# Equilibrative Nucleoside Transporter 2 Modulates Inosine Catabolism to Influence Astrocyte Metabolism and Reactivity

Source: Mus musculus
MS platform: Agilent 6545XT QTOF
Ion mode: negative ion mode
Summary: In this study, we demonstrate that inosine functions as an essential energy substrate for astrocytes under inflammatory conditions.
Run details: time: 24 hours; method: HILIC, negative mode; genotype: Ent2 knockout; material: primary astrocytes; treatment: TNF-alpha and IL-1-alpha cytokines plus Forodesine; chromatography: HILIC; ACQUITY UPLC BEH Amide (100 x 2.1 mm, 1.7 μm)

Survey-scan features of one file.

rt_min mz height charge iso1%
1.09 322.8 1.2e3 - -
1.20 217.9 9.4e2 - -
1.21 220.9 1.3e4 - -
1.21 222.9 7.4e3 - -
1.21 198.9 6.8e2 - -
1.21 240.9 3.8e2 - -
1.21 236.9 2.8e3 - -
1.21 238.9 1.9e3 - -
1.21 215.9 1.2e3 - -
1.21 224.9 1.2e3 - -
1.21 69.0 4.2e2 - -
1.22 85.0 3.5e4 - -
1.22 69.0 2.2e3 - -
1.22 201.0 9.9e2 - -
1.23 98.9 2.4e6 1 0
1.23 83.0 1.4e5 - -
1.23 103.0 2.3e3 - -
1.24 175.0 3.9e2 - -
1.25 67.0 6.5e3 - -
1.25 114.0 2.8e3 - -
1.25 95.0 6.2e2 - -
1.26 77.0 2.5e3 - -
1.26 102.0 5.6e2 - -
1.26 62.0 6.3e3 - -
1.26 249.0 2.0e3 - -
1.26 255.2 1.7e3 - -
1.26 59.0 1.5e3 - -
1.26 141.0 1.4e3 - -
1.26 239.0 1.1e3 - -
1.26 183.9 8.8e2 - -
1.26 342.0 5.8e2 - -
1.26 283.3 5.3e2 - -
1.27 199.2 1.5e3 - -
1.27 204.9 5.1e2 - -
1.28 229.0 2.4e3 - -
1.28 344.0 1.9e3 - -
1.28 146.0 6.8e2 - -
1.29 75.0 3.9e4 - -
1.29 143.1 2.5e4 1 6
1.29 500.3 4.0e3 1 21
